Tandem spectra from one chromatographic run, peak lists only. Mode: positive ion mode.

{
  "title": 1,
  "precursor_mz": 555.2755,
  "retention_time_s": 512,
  "mass": [123.042, 137.057, 179.104, 181.083, 193.082, 195.099, 197.078, 209.078, 223.094, 237.107, 251.125, 253.102, 255.121, 267.118, 295.114, 313.158, 553.256, 553.478],
  "intensity": [1000, 362, 233, 803, 217, 419, 366, 452, 295, 432, 240, 345, 503, 219, 320, 225, 254, 361]
}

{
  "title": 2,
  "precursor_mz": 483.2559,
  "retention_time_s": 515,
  "mass": [123.043, 137.057, 164.082, 179.071, 181.084, 195.102, 209.080, 223.095, 235.133, 237.111, 251.128, 253.141, 277.145, 293.140, 295.155, 351.179, 481.251, 483.254],
  "intensity": [1000, 280, 339, 335, 514, 505, 371, 354, 312, 370, 283, 285, 286, 247, 420, 243, 251, 639]
}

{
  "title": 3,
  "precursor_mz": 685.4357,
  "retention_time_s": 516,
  "mass": [685.435],
  "intensity": [1000]
}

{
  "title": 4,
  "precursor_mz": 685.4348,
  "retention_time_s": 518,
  "mass": [685.435],
  "intensity": [1000]
}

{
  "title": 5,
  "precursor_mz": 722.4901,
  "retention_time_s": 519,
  "mass": [495.266, 496.269, 551.328, 552.331, 607.390, 608.394, 663.451, 664.458, 685.435, 686.437],
  "intensity": [113, 35, 114, 43, 84, 43, 66, 30, 1000, 189]
}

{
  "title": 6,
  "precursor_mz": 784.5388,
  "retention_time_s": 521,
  "mass": [122.096, 123.041, 123.100, 137.058, 181.084, 193.086, 195.100, 197.078, 209.078, 221.110, 237.110, 251.127, 255.120, 267.118, 351.182, 367.173, 369.188, 385.182],
  "intensity": [1000, 197, 112, 101, 113, 84, 167, 91, 89, 90, 84, 89, 130, 123, 111, 108, 133, 85]
}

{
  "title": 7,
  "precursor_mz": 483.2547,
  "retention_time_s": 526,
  "mass": [122.097, 123.042, 137.057, 164.081, 177.089, 179.068, 181.083, 193.082, 195.100, 209.080, 223.095, 237.112, 253.104, 255.120, 295.151, 353.193, 481.233, 483.253],
  "intensity": [267, 1000, 369, 251, 269, 499, 348, 273, 375, 661, 380, 740, 366, 364, 522, 270, 261, 434]
}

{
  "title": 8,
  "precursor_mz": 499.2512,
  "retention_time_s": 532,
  "mass": [123.042, 137.058, 165.053, 179.068, 179.104, 181.085, 193.082, 195.102, 197.080, 209.079, 223.098, 237.110, 237.145, 239.126, 255.121, 267.119, 295.152, 309.166],
  "intensity": [1000, 425, 225, 243, 219, 652, 192, 336, 310, 200, 280, 409, 199, 219, 284, 218, 285, 199]
}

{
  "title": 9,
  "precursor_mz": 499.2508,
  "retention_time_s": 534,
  "mass": [121.061, 123.043, 137.058, 181.083, 183.064, 195.099, 197.077, 209.079, 223.096, 237.112, 251.128, 253.105, 255.119, 267.123, 295.152, 311.148, 369.188, 497.267],
  "intensity": [292, 1000, 523, 464, 300, 415, 341, 452, 310, 565, 409, 365, 542, 305, 522, 267, 396, 416]
}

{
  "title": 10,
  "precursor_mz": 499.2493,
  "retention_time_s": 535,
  "mass": [123.041, 137.056, 179.068, 181.085, 183.065, 193.085, 195.099, 197.077, 209.078, 223.095, 235.129, 237.111, 253.107, 253.142, 255.121, 267.120, 309.169, 499.254],
  "intensity": [1000, 471, 302, 786, 445, 341, 496, 466, 432, 276, 340, 690, 287, 260, 561, 266, 266, 273]
}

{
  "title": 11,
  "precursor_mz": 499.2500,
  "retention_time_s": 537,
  "mass": [123.042, 137.058, 179.069, 179.105, 181.083, 193.084, 195.099, 197.079, 209.076, 235.132, 237.111, 251.126, 253.104, 253.141, 255.121, 295.154, 309.169, 497.274],
  "intensity": [1000, 638, 337, 245, 875, 472, 485, 407, 354, 281, 600, 429, 337, 265, 514, 316, 277, 340]
}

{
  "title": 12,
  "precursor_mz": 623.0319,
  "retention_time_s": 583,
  "mass": [125.990, 289.942, 290.929, 291.939, 331.954, 351.961, 393.973, 395.965, 413.974, 415.971, 455.990, 457.988, 475.998, 477.991, 540.006, 541.011, 558.019, 623.031],
  "intensity": [56, 77, 78, 80, 128, 94, 146, 54, 105, 140, 181, 77, 145, 288, 908, 108, 361, 1000]
}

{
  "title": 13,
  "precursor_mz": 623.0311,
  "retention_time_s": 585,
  "mass": [287.950, 289.944, 291.936, 308.937, 331.959, 351.961, 353.957, 393.970, 413.979, 414.968, 415.972, 455.986, 475.996, 477.991, 540.006, 541.007, 558.015, 623.031],
  "intensity": [68, 82, 69, 56, 54, 81, 75, 141, 124, 58, 104, 188, 233, 335, 776, 124, 282, 1000]
}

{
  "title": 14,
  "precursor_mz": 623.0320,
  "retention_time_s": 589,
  "mass": [245.938, 289.949, 331.955, 333.960, 351.960, 352.948, 353.955, 393.972, 413.977, 415.977, 455.988, 457.980, 475.991, 477.985, 540.007, 541.003, 558.020, 623.032],
  "intensity": [41, 39, 83, 40, 105, 55, 45, 184, 106, 123, 150, 74, 121, 172, 868, 87, 177, 1000]
}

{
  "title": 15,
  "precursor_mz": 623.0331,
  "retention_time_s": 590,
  "mass": [289.946, 331.955, 351.960, 353.963, 391.974, 393.972, 413.981, 415.972, 455.991, 457.978, 475.992, 477.991, 493.996, 540.007, 541.005, 558.013, 623.033],
  "intensity": [65, 129, 75, 53, 43, 135, 100, 110, 202, 60, 205, 322, 47, 986, 119, 289, 1000]
}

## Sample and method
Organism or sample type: ChrysosporiumMerdarium
Acquired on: impact HD
Preparation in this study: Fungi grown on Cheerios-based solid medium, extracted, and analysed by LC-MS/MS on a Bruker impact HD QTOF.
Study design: Diverse fungal isolates were grown on a Cheerios-based medium and their extracts profiled by LC-MS/MS for GNPS molecular networking. Runs include fungal samples, medium controls, blanks and pooled QC.
Sample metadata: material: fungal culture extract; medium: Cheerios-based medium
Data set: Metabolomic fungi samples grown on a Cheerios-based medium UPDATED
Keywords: Metabolomic, fungi, Microbes, Cheerios
